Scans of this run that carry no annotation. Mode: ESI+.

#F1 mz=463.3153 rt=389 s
[134.9971 : 62; 135.0537 : 69; 141.0508 : 52; 199.1485 : 54; 215.0923 : 46; 226.1662 : 52; 243.1152 : 70; 337.1492 : 45; 377.1939 : 100; 379.1517 : 66]

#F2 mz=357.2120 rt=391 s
[229.1195 : 14; 311.1602 : 100; 312.1669 : 18; 313.2896 : 9; 328.1649 : 7; 331.3013 : 7; 339.1879 : 9; 354.3135 : 9; 355.1806 : 15; 355.2803 : 8]

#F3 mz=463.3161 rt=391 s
[83.9763 : 75; 117.0656 : 70; 218.0657 : 65; 219.1015 : 72; 225.1768 : 82; 246.1259 : 79; 317.9150 : 77; 338.1588 : 100; 383.1313 : 72; 402.2237 : 75]

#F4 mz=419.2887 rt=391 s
[111.0419 : 86; 155.0626 : 88; 158.9633 : 80; 166.9896 : 100; 171.0626 : 88; 275.1207 : 75; 275.1537 : 79; 315.1065 : 75; 341.2133 : 96; 377.2556 : 75]

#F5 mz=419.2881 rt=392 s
[142.0548 : 63; 161.0577 : 73; 173.0622 : 81; 188.1042 : 75; 193.1053 : 67; 209.1179 : 85; 279.1584 : 65; 354.2246 : 73; 355.0080 : 76; 417.2473 : 100]

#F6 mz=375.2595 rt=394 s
[275.1566 : 97; 285.0962 : 55; 298.1096 : 59; 319.1745 : 61; 331.1875 : 78; 345.1463 : 56; 357.1670 : 60; 360.2260 : 81; 373.1597 : 59; 373.1941 : 100]

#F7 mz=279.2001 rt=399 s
[62.0429 : 42; 134.9831 : 41; 149.0420 : 42; 196.9941 : 42; 227.0709 : 43; 235.1221 : 50; 236.9477 : 41; 238.9218 : 40; 251.1215 : 50; 277.1766 : 100]

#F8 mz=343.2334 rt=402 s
[168.1050 : 35; 188.1207 : 29; 209.1785 : 26; 219.0924 : 31; 231.1061 : 29; 231.1867 : 25; 243.8700 : 25; 249.0633 : 27; 341.2074 : 100; 341.2702 : 27]

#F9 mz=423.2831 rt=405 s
[124.0803 : 25; 162.0747 : 26; 234.0795 : 34; 279.1575 : 32; 280.1589 : 76; 281.1653 : 36; 307.1840 : 100; 308.1970 : 72; 309.1971 : 36; 420.2703 : 26]

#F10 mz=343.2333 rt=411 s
[147.9480 : 12; 152.9182 : 13; 251.9421 : 14; 255.9066 : 12; 265.1783 : 13; 276.1971 : 13; 329.3713 : 14; 331.9265 : 13; 341.2090 : 100; 341.2649 : 65]

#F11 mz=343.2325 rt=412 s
[177.1630 : 12; 189.0937 : 12; 219.1304 : 16; 260.1303 : 17; 263.1241 : 12; 277.1448 : 18; 324.3734 : 13; 341.1464 : 12; 341.2058 : 61; 341.2635 : 100]

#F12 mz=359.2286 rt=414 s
[231.0966 : 6; 231.1333 : 8; 232.1396 : 10; 287.1542 : 5; 301.1781 : 7; 313.1765 : 100; 314.1823 : 19; 341.2052 : 19; 342.2180 : 5; 357.2036 : 7]

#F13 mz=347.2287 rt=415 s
[219.1373 : 21; 221.1141 : 38; 260.1735 : 24; 261.1407 : 15; 277.1362 : 14; 300.1676 : 13; 301.1747 : 100; 302.1829 : 14; 329.2038 : 22; 345.2303 : 22]

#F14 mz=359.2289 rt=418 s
[191.1007 : 14; 192.1097 : 36; 232.1435 : 100; 233.1121 : 26; 233.1435 : 17; 273.1432 : 74; 274.1479 : 14; 313.1721 : 27; 341.2036 : 19; 357.2030 : 14]

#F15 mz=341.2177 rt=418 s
[143.0833 : 68; 177.0488 : 94; 179.0327 : 91; 183.0336 : 83; 223.0663 : 68; 235.1706 : 100; 242.9160 : 70; 261.1453 : 81; 301.1310 : 78; 314.6849 : 72]

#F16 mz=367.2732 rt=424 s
[200.1151 : 62; 205.0842 : 58; 209.1489 : 76; 250.9158 : 59; 290.1964 : 68; 337.2290 : 60; 365.1516 : 100; 365.2366 : 65; 365.2721 : 82; 365.3149 : 63]

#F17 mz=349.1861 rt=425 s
[145.1001 : 60; 150.0665 : 57; 196.1008 : 74; 219.0984 : 58; 227.0465 : 60; 261.1466 : 75; 305.2119 : 100; 330.2024 : 60; 347.1815 : 88; 347.2216 : 95]

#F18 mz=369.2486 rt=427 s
[137.0490 : 57; 146.0946 : 68; 149.0955 : 67; 204.1083 : 100; 205.0822 : 77; 232.1315 : 55; 245.1129 : 71; 271.1595 : 71; 366.3476 : 61; 367.2638 : 86]

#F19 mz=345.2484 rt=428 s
[51.0061 : 35; 107.0839 : 33; 143.8942 : 35; 151.1046 : 36; 229.0768 : 41; 232.1190 : 35; 233.0752 : 36; 285.1061 : 30; 299.9130 : 32; 343.2249 : 100]

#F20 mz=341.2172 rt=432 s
[102.0929 : 53; 163.1453 : 54; 235.1489 : 45; 255.1171 : 44; 279.8671 : 47; 284.3300 : 43; 326.3369 : 100; 335.1574 : 48; 339.1974 : 96; 339.2895 : 45]

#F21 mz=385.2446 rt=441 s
[137.0578 : 12; 207.1027 : 14; 257.1507 : 14; 298.1908 : 18; 327.1894 : 12; 339.1920 : 100; 340.1941 : 26; 367.2192 : 39; 368.2287 : 14; 383.2205 : 17]

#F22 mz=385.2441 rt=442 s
[151.0655 : 11; 257.1576 : 11; 258.1587 : 15; 261.1447 : 12; 327.1855 : 26; 339.1907 : 100; 340.1961 : 26; 364.2815 : 14; 367.2195 : 32; 383.2150 : 19]

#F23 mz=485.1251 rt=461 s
[132.9605 : 68; 150.0523 : 80; 233.1032 : 64; 259.2068 : 85; 322.2156 : 100; 420.1909 : 97; 426.6785 : 65; 465.9814 : 78; 480.4119 : 88; 482.8293 : 75]

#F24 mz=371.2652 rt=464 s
[147.0757 : 37; 175.0686 : 45; 218.9098 : 45; 293.2088 : 100; 294.2097 : 62; 309.1844 : 41; 350.8094 : 55; 355.0700 : 38; 359.7863 : 38; 369.2403 : 92]

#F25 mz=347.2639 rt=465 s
[142.0765 : 68; 148.0865 : 76; 168.0897 : 57; 182.0072 : 59; 201.1198 : 65; 242.2505 : 56; 312.1069 : 75; 322.1411 : 62; 345.1771 : 57; 345.2271 : 100]

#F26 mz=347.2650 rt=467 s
[117.0718 : 55; 151.0927 : 60; 185.1215 : 61; 210.1207 : 78; 236.9539 : 51; 289.1743 : 48; 301.2214 : 58; 302.1341 : 74; 345.1780 : 100; 345.2344 : 61]

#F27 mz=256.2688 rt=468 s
[119.0834 : 66; 158.9278 : 61; 189.1238 : 56; 195.1380 : 100; 195.9089 : 55; 213.8940 : 68; 214.0075 : 59; 216.1588 : 59; 234.1526 : 59; 254.2360 : 78]

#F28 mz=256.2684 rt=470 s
[113.0960 : 85; 121.0972 : 78; 177.1617 : 80; 193.1300 : 83; 203.1428 : 90; 216.1528 : 85; 233.0633 : 78; 237.1712 : 93; 246.1313 : 86; 252.9572 : 100]

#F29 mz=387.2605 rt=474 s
[109.1061 : 17; 176.1184 : 13; 217.1182 : 31; 258.1530 : 22; 299.1589 : 100; 300.1667 : 32; 301.1758 : 15; 369.2411 : 24; 370.2381 : 29; 385.2365 : 15]

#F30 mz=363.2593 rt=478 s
[223.1306 : 17; 226.9474 : 15; 233.1461 : 11; 234.1569 : 11; 235.1284 : 36; 236.1338 : 10; 275.1606 : 100; 345.2387 : 33; 346.2425 : 26; 361.2367 : 18]

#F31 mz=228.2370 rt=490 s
[98.0930 : 56; 194.1233 : 98; 195.1362 : 59; 203.1401 : 95; 203.1628 : 56; 204.1470 : 75; 212.1432 : 97; 213.1410 : 100; 221.1456 : 56; 223.1413 : 63]

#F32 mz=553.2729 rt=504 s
[105.0734 : 72; 143.0819 : 84; 158.9760 : 79; 177.1080 : 72; 246.1292 : 100; 288.9247 : 74; 307.2352 : 86; 352.9008 : 93; 515.4235 : 79; 519.8387 : 76]

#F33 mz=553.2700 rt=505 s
[216.0131 : 76; 216.9180 : 100; 237.0433 : 70; 307.2296 : 73; 372.3042 : 80; 391.7425 : 81; 450.1740 : 80; 511.3777 : 70; 547.9031 : 80; 548.0382 : 76]

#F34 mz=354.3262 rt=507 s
[113.0771 : 10; 129.0696 : 17; 295.2794 : 15; 313.2911 : 45; 314.2903 : 15; 315.2923 : 10; 331.3007 : 100; 332.3051 : 17; 334.2998 : 10; 349.3161 : 16]

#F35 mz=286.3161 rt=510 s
[107.0852 : 41; 170.1293 : 27; 189.1617 : 50; 207.1721 : 23; 209.1874 : 28; 220.9314 : 40; 231.1126 : 23; 253.2162 : 24; 255.2623 : 23; 284.2960 : 100]

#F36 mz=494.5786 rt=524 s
[220.9378 : 74; 226.9490 : 93; 242.2814 : 69; 243.1434 : 50; 270.3205 : 61; 288.9189 : 100; 356.9088 : 82; 417.7795 : 56; 424.8842 : 80; 452.4911 : 53]

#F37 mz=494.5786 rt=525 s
[165.0456 : 50; 226.9466 : 58; 234.1409 : 43; 288.9181 : 100; 328.2499 : 41; 362.9294 : 70; 366.6609 : 41; 366.7066 : 47; 424.1993 : 48; 492.2814 : 45]

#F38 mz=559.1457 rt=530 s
[221.8053 : 62; 226.9632 : 54; 288.9198 : 100; 295.1725 : 68; 298.0898 : 67; 392.2861 : 70; 444.7548 : 59; 490.5822 : 57; 525.3432 : 73; 537.3683 : 58]

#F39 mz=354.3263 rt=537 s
[113.0769 : 15; 147.0802 : 13; 153.1625 : 9; 295.2793 : 21; 313.2907 : 42; 314.2925 : 14; 331.2102 : 8; 331.3013 : 100; 332.3045 : 23; 349.3064 : 9]

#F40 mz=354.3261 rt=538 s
[99.0619 : 12; 113.1366 : 7; 129.0690 : 10; 195.0022 : 8; 295.2774 : 16; 306.2588 : 7; 313.2885 : 25; 331.3013 : 100; 332.3043 : 13; 349.3171 : 9]

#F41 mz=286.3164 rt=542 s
[189.1612 : 6; 190.1703 : 3; 207.1735 : 4; 220.9326 : 4; 284.2948 : 100]

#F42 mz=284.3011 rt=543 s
[109.1002 : 69; 116.1117 : 100; 123.1187 : 71; 123.9834 : 85; 126.0866 : 69; 163.1467 : 69; 207.1728 : 82; 256.1344 : 77; 267.1152 : 84; 282.2119 : 69]

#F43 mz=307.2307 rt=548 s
[111.1069 : 28; 121.1039 : 31; 147.1119 : 31; 241.1903 : 29; 257.1442 : 37; 260.0087 : 28; 272.8801 : 32; 282.8866 : 28; 305.1521 : 53; 305.2472 : 100]

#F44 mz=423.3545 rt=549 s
[146.9767 : 44; 185.1325 : 51; 200.9559 : 61; 238.1352 : 70; 308.8589 : 48; 314.1035 : 51; 327.2246 : 87; 333.2849 : 50; 394.1882 : 49; 421.2908 : 100]

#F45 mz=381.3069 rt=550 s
[89.9220 : 63; 109.0984 : 100; 127.1120 : 86; 137.0517 : 63; 145.1007 : 71; 165.1275 : 64; 335.8811 : 64; 359.2780 : 68; 373.2875 : 94; 373.7881 : 66]

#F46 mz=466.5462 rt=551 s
[119.0847 : 100; 135.0435 : 82; 242.2907 : 71; 270.3138 : 71; 271.3076 : 75; 276.1318 : 70; 396.2740 : 70; 398.9848 : 75; 425.1141 : 75; 464.4667 : 75]

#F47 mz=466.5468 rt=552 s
[137.0542 : 48; 194.9329 : 46; 214.2528 : 48; 242.2874 : 53; 261.9191 : 46; 270.3121 : 100; 354.1844 : 46; 381.3027 : 52; 464.2312 : 46; 464.3057 : 51]

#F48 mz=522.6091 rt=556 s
[137.1356 : 100; 158.9632 : 100; 164.8897 : 71; 288.9109 : 88; 301.1287 : 96; 385.1871 : 92; 437.2525 : 84; 506.5683 : 82; 519.8427 : 71; 520.5828 : 80]

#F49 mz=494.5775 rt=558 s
[158.9636 : 32; 183.1019 : 29; 220.9380 : 31; 226.9469 : 39; 242.2775 : 46; 265.1113 : 35; 288.9163 : 100; 424.2982 : 27; 455.1182 : 29; 492.5409 : 36]

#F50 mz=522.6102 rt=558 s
[141.0133 : 32; 166.0574 : 28; 242.1051 : 37; 243.9420 : 28; 270.3137 : 100; 361.6779 : 33; 383.3147 : 39; 480.5309 : 28; 520.5885 : 24]

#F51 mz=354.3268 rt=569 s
[99.0614 : 8; 131.0883 : 10; 243.2025 : 7; 295.2803 : 14; 313.2889 : 35; 314.2959 : 11; 331.3003 : 100; 332.3017 : 10; 349.3143 : 13; 350.3114 : 7]

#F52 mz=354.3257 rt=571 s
[177.1345 : 11; 288.9226 : 12; 296.2913 : 19; 313.2908 : 45; 314.2997 : 17; 331.3016 : 100; 332.3003 : 36; 333.3020 : 11; 333.3244 : 17; 349.3108 : 30]

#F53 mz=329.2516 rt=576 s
[133.0987 : 74; 146.1218 : 76; 157.1070 : 96; 159.1142 : 96; 192.9983 : 84; 193.9091 : 72; 201.1613 : 100; 228.0838 : 76; 309.3359 : 84; 310.3134 : 76]

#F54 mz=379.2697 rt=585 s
[158.9591 : 82; 217.1555 : 96; 226.9485 : 98; 240.9048 : 76; 280.1984 : 78; 314.8452 : 82; 331.2246 : 80; 333.9616 : 100; 360.3050 : 82; 377.0585 : 82]

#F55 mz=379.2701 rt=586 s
[147.9410 : 90; 184.8969 : 85; 255.9263 : 88; 258.9121 : 96; 270.2821 : 90; 295.1862 : 90; 308.7995 : 88; 331.0575 : 100; 344.8181 : 87; 376.3317 : 92]

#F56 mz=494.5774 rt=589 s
[90.9746 : 23; 158.9584 : 50; 226.9508 : 100; 242.2833 : 33; 288.9417 : 21; 362.9233 : 46; 415.2412 : 22; 473.2072 : 28; 492.3692 : 31; 492.5389 : 27]

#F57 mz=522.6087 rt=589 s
[103.9644 : 80; 184.9054 : 96; 206.1386 : 86; 223.1358 : 100; 230.1340 : 80; 283.2588 : 98; 301.1705 : 84; 388.2445 : 94; 388.8442 : 90; 469.2020 : 86]

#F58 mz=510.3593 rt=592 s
[226.9490 : 22; 270.3103 : 14; 308.8921 : 24; 350.3927 : 14; 372.1660 : 14; 373.2269 : 17; 481.8365 : 14; 507.2942 : 24; 507.3521 : 18; 508.5803 : 100]

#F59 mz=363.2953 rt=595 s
[158.9643 : 92; 171.1099 : 17; 226.9524 : 100; 227.9500 : 15; 249.3029 : 15; 279.1866 : 93; 343.3499 : 17; 353.2341 : 23; 361.2418 : 15; 361.3244 : 17]

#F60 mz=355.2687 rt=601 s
[99.0619 : 19; 113.0742 : 16; 145.1039 : 13; 295.2769 : 27; 296.2830 : 12; 313.2902 : 56; 314.2898 : 13; 331.3001 : 100; 332.3011 : 49; 349.3132 : 13]

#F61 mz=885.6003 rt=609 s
[158.9658 : 6; 410.4743 : 7; 413.2668 : 51; 414.2629 : 15; 494.5692 : 24; 495.2972 : 100; 495.5679 : 7; 496.3012 : 35; 497.3021 : 10; 634.8683 : 6]

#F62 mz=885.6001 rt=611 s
[226.9472 : 31; 413.2697 : 33; 415.2701 : 15; 492.5449 : 17; 494.5643 : 54; 495.2978 : 100; 495.5705 : 17; 496.3025 : 61; 497.3012 : 31; 882.6279 : 13]

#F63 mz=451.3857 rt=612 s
[115.9616 : 12; 187.0365 : 11; 259.0284 : 13; 276.1193 : 11; 381.2973 : 22; 382.2946 : 16; 385.1296 : 12; 411.8257 : 11; 413.2656 : 100; 414.2848 : 21]

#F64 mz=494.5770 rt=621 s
[97.0981 : 32; 158.9623 : 33; 226.9496 : 100; 242.2795 : 37; 271.3175 : 29; 331.2572 : 34; 362.9269 : 48; 381.3040 : 28; 478.0207 : 33; 492.5463 : 65]

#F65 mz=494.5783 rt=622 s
[158.9552 : 18; 205.1501 : 11; 226.9505 : 100; 241.1418 : 11; 242.2876 : 26; 271.3165 : 11; 288.9195 : 15; 381.2841 : 13; 404.1085 : 14; 492.5481 : 24]

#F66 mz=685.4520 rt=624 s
[158.9659 : 68; 271.1628 : 60; 320.8615 : 100; 321.8511 : 60; 383.2551 : 64; 404.9137 : 62; 434.8908 : 65; 515.1689 : 89; 552.9591 : 67; 683.4527 : 68]

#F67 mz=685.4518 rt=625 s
[125.1315 : 35; 158.9610 : 47; 226.9493 : 100; 309.0833 : 36; 344.9185 : 43; 373.2958 : 40; 381.3064 : 38; 417.8983 : 33; 638.7811 : 41; 642.4536 : 38]

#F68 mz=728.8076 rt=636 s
[184.8860 : 7; 226.9464 : 20; 306.2688 : 7; 320.8716 : 13; 557.2363 : 6; 584.7051 : 7; 685.4313 : 100; 686.4410 : 51; 687.4228 : 11; 725.4286 : 6]

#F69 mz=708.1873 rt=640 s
[158.9586 : 79; 226.9536 : 100; 365.2303 : 39; 508.3544 : 43; 509.3556 : 46; 565.4203 : 52; 643.5100 : 47; 660.6636 : 50; 673.1023 : 48; 705.4722 : 61]

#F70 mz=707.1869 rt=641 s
[158.9674 : 28; 226.9481 : 55; 227.9492 : 50; 294.9474 : 25; 362.9212 : 82; 430.8995 : 46; 431.9153 : 38; 500.9265 : 28; 506.8286 : 26; 705.4833 : 100]

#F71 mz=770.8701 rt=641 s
[158.9627 : 30; 199.0871 : 12; 226.9509 : 100; 294.9416 : 12; 362.9222 : 29; 405.2714 : 10; 430.9173 : 20; 498.9004 : 27; 566.8887 : 24; 634.8757 : 15]

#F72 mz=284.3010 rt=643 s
[109.1003 : 92; 125.0919 : 84; 147.0016 : 80; 151.1401 : 86; 158.9614 : 88; 187.0885 : 78; 224.2051 : 100; 236.9033 : 90; 243.8899 : 82; 266.2802 : 78]

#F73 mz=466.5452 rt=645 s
[57.0506 : 64; 226.9495 : 90; 228.9552 : 63; 240.2588 : 55; 242.2818 : 100; 332.8121 : 58; 388.8315 : 60; 464.3710 : 57]

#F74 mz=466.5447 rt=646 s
[203.0324 : 67; 226.9509 : 100; 242.2798 : 41; 270.3118 : 47; 376.1351 : 39; 384.1369 : 43; 396.9794 : 55; 430.9510 : 61; 463.2833 : 51; 463.4933 : 45]

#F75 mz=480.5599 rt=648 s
[226.9494 : 69; 240.2696 : 90; 243.9395 : 71; 275.1943 : 77; 439.3120 : 63; 441.2926 : 100; 442.2878 : 73; 478.7362 : 98]

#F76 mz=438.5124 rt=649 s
[171.0054 : 67; 180.1111 : 100; 233.1189 : 91; 301.1738 : 72; 315.1537 : 83; 321.8734 : 74; 364.8045 : 79; 370.9844 : 79; 372.1699 : 74; 435.8305 : 69]

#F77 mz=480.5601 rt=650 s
[233.9127 : 43; 270.3088 : 41; 324.2237 : 54; 343.1391 : 48; 371.1569 : 40; 439.1445 : 28; 441.2932 : 100; 442.2992 : 29; 478.4735 : 39]

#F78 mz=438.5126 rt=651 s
[100.0743 : 93; 133.9843 : 83; 157.1320 : 89; 205.1542 : 83; 214.2520 : 89; 226.2569 : 72; 226.9490 : 80; 301.1725 : 68; 313.7978 : 93; 436.5047 : 100]

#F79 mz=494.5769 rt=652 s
[158.9611 : 75; 226.9466 : 100; 242.2886 : 34; 254.2804 : 33; 311.9744 : 38; 362.9366 : 33; 421.4915 : 32; 427.0096 : 34; 471.7850 : 38; 492.5451 : 72]

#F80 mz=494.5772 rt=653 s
[158.9621 : 26; 226.9485 : 100; 241.3009 : 12; 266.0491 : 12; 362.9223 : 24; 381.8165 : 11; 430.9378 : 16; 465.7985 : 13; 489.7887 : 18; 492.5480 : 40]

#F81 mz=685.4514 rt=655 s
[156.9817 : 39; 226.9467 : 100; 263.1259 : 41; 307.1541 : 48; 348.8733 : 42; 381.3018 : 47; 439.2727 : 47; 454.1856 : 42; 457.2278 : 49; 660.8193 : 52]

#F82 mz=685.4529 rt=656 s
[226.9493 : 100; 268.9515 : 40; 311.9078 : 34; 346.7978 : 34; 362.9229 : 51; 417.3148 : 34; 447.9055 : 43; 620.4108 : 32; 650.4271 : 32; 683.9344 : 35]

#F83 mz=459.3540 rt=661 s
[135.0455 : 36; 158.9656 : 100; 226.9477 : 33; 232.1557 : 34; 320.8606 : 40; 323.1161 : 31; 389.8722 : 31; 456.3422 : 33; 457.3105 : 63; 457.3447 : 52]

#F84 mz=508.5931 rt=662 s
[226.9460 : 97; 235.1256 : 30; 258.2878 : 35; 268.2949 : 37; 306.8860 : 69; 370.0832 : 30; 370.7842 : 31; 371.1638 : 47; 441.2911 : 100; 442.8698 : 34]

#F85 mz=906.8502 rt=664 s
[158.9609 : 14; 226.9496 : 100; 294.9388 : 22; 430.9121 : 33; 498.8961 : 20; 566.8864 : 26; 634.8782 : 35; 702.8758 : 27; 770.8489 : 18; 838.8219 : 18]

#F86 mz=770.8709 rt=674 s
[158.9643 : 16; 226.9504 : 100; 362.9230 : 41; 430.9144 : 71; 431.9175 : 9; 498.8996 : 42; 499.8880 : 14; 566.8903 : 39; 634.8796 : 22; 704.8762 : 10]

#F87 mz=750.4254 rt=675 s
[226.9482 : 22; 389.3511 : 11; 430.9109 : 15; 693.0134 : 11; 709.3818 : 100; 710.3757 : 60; 711.3830 : 71; 712.3798 : 32; 747.8372 : 19; 748.5082 : 18]

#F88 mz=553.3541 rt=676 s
[226.9496 : 4; 291.1240 : 4; 441.2092 : 5; 442.2209 : 3; 497.2757 : 100; 498.2783 : 22; 499.2879 : 11; 516.2678 : 3; 550.6327 : 3; 553.3507 : 4]

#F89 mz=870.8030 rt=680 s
[158.9632 : 24; 226.9504 : 100; 306.0324 : 11; 362.9218 : 28; 430.9156 : 35; 566.8782 : 27; 634.8724 : 13; 647.5602 : 11; 867.5653 : 15; 868.5557 : 22]

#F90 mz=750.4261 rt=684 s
[226.9499 : 4; 693.3472 : 3; 709.3757 : 100; 710.3804 : 49; 711.3764 : 54; 712.3767 : 25; 713.3794 : 3]

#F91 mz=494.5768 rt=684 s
[158.9635 : 27; 187.0025 : 23; 226.9496 : 100; 242.2791 : 46; 287.7403 : 24; 361.3203 : 26; 362.9208 : 32; 448.7837 : 27; 453.3300 : 40; 492.5518 : 54]

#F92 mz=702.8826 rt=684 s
[117.0715 : 11; 158.9606 : 37; 226.9479 : 96; 294.9353 : 18; 362.9247 : 20; 363.9446 : 13; 430.9111 : 100; 431.9090 : 13; 498.8898 : 37; 566.8730 : 34]

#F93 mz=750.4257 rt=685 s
[693.3422 : 3; 694.3409 : 3; 695.3436 : 2; 696.3598 : 2; 709.3790 : 100; 710.3812 : 51; 711.3787 : 48; 712.3795 : 20; 713.3835 : 3]

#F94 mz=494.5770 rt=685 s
[158.9601 : 37; 226.9467 : 100; 242.2949 : 16; 270.3136 : 16; 292.9577 : 20; 362.0070 : 14; 362.9218 : 14; 444.3776 : 15; 453.3326 : 20; 492.5488 : 21]

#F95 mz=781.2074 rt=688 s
[158.9596 : 40; 226.9507 : 99; 373.1118 : 31; 430.9090 : 76; 447.8977 : 34; 505.1325 : 28; 507.1484 : 29; 647.4001 : 28; 779.4919 : 100; 779.5309 : 28]

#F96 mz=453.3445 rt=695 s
[129.9390 : 2; 180.9798 : 3; 184.8832 : 4; 187.0347 : 100; 188.0359 : 17; 205.0433 : 6; 300.9105 : 3; 310.0666 : 3; 419.7541 : 2; 450.5077 : 3]

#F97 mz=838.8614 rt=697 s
[158.9625 : 11; 226.9487 : 100; 268.9721 : 10; 294.9349 : 16; 362.9190 : 23; 430.9147 : 17; 498.8882 : 16; 566.8829 : 23; 634.8754 : 17; 702.8608 : 27]

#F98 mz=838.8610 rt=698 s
[90.9754 : 11; 226.9490 : 100; 294.9360 : 14; 362.9218 : 22; 430.9105 : 26; 498.9018 : 17; 566.8850 : 35; 567.8987 : 14; 634.8743 : 23; 702.8636 : 20]

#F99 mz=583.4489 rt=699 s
[105.0649 : 25; 204.0771 : 25; 223.0875 : 25; 226.9505 : 100; 254.2857 : 50; 282.3216 : 27; 305.2026 : 60; 307.2098 : 27; 498.7892 : 25; 581.4146 : 42]

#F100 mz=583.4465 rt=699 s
[155.1243 : 40; 226.9443 : 100; 282.3205 : 42; 305.2035 : 40; 425.2159 : 48; 469.3042 : 50; 580.6274 : 70; 581.2705 : 62; 581.3007 : 67; 581.4261 : 55]

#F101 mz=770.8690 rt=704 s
[120.0426 : 14; 158.9618 : 32; 226.9477 : 100; 362.9240 : 49; 430.9138 : 73; 498.8963 : 69; 566.8861 : 54; 567.8938 : 16; 634.8653 : 48; 702.8589 : 12]

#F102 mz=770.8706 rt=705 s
[158.9618 : 27; 226.9485 : 100; 362.9217 : 23; 430.9115 : 30; 498.8985 : 63; 566.8888 : 35; 634.8737 : 22; 702.8580 : 8; 704.8488 : 8; 767.6259 : 7]

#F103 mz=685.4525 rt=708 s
[154.0595 : 48; 158.9630 : 89; 226.9504 : 100; 272.9674 : 41; 300.9785 : 44; 511.3520 : 47; 566.8790 : 45; 582.7693 : 43; 618.5721 : 82; 651.3593 : 46]

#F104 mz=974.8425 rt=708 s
[158.9592 : 13; 226.9457 : 100; 294.9370 : 13; 362.9259 : 46; 363.9281 : 11; 430.9116 : 38; 567.9076 : 13; 702.8491 : 28; 770.8270 : 18; 838.8293 : 18]

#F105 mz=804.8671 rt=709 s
[146.1134 : 100; 147.1208 : 10; 158.9638 : 18; 226.9463 : 34; 242.9404 : 9; 362.9229 : 31; 430.9105 : 17; 469.3626 : 10; 498.8834 : 13; 566.8812 : 11]

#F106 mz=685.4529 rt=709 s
[158.9635 : 54; 226.9477 : 100; 294.9400 : 37; 430.9125 : 38; 440.1828 : 45; 447.9000 : 41; 511.3734 : 76; 605.1235 : 38; 618.0987 : 37; 618.5833 : 47]

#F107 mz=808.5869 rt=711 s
[140.9095 : 8; 146.1149 : 100; 147.0947 : 14; 147.1195 : 19; 158.9647 : 15; 200.9473 : 12; 226.9501 : 21; 265.9678 : 8; 268.9527 : 7; 430.9080 : 7]

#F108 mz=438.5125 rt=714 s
[185.8871 : 91; 214.2462 : 82; 232.0603 : 72; 242.2785 : 59; 243.2810 : 67; 285.1387 : 65; 301.9906 : 100; 371.1390 : 76]

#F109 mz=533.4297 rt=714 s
[136.1705 : 24; 158.9631 : 38; 184.1111 : 20; 200.9513 : 35; 226.9500 : 100; 261.2181 : 17; 284.2915 : 38; 354.8001 : 21; 358.2238 : 16; 407.0056 : 18]

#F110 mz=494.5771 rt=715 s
[147.0986 : 10; 158.9641 : 26; 217.0808 : 9; 226.9531 : 100; 242.2867 : 12; 362.9255 : 36; 430.9164 : 12; 453.3421 : 22; 486.3854 : 9; 492.3339 : 13]

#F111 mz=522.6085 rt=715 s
[226.9502 : 73; 268.2943 : 36; 270.3181 : 100; 271.3163 : 37; 282.3235 : 44; 321.8705 : 41; 430.9227 : 37; 454.3383 : 35; 481.5076 : 37; 520.5793 : 45]

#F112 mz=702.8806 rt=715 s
[158.9648 : 61; 226.9503 : 100; 294.9437 : 10; 362.9243 : 41; 363.9286 : 15; 430.9149 : 97; 431.9217 : 11; 498.9056 : 25; 566.8929 : 22; 699.4203 : 11]

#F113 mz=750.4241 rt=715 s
[226.9503 : 21; 294.9392 : 8; 447.8872 : 8; 653.3290 : 7; 694.3618 : 9; 709.3831 : 100; 710.3872 : 50; 711.3801 : 48; 712.3795 : 21; 747.8365 : 7]

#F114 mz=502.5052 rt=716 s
[185.8884 : 11; 226.9502 : 48; 227.9548 : 24; 295.9450 : 10; 320.8658 : 14; 366.9154 : 10; 435.1400 : 14; 457.8622 : 14; 500.5066 : 13; 502.4994 : 100]

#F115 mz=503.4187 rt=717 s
[161.0179 : 47; 184.8868 : 87; 240.2631 : 45; 270.9215 : 40; 294.9478 : 47; 371.1652 : 44; 388.3233 : 44; 456.4340 : 40; 500.5123 : 43; 501.3357 : 100]

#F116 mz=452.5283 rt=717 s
[187.0378 : 100; 188.0367 : 27; 205.0401 : 34; 226.9579 : 28; 242.2788 : 35; 259.0411 : 37; 261.0261 : 41; 388.4018 : 27; 450.2340 : 29; 450.4367 : 27]

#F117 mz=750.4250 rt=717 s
[226.9487 : 9; 685.4167 : 6; 685.4376 : 9; 694.3513 : 7; 695.3391 : 6; 709.3781 : 100; 710.3789 : 56; 711.3806 : 56; 712.3774 : 23; 713.3928 : 6]

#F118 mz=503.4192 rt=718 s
[226.9505 : 29; 240.2648 : 32; 320.8551 : 24; 328.2488 : 26; 371.1589 : 26; 438.3254 : 23; 478.3322 : 23; 500.5245 : 43; 501.3342 : 100; 501.5276 : 30]

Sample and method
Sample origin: Cyanobacteria
Mass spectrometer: maXis
Preparation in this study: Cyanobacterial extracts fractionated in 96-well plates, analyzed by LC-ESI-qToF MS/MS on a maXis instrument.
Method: LC-ESI-qToF MS/MS, maXis
Title: Cyanobacteria
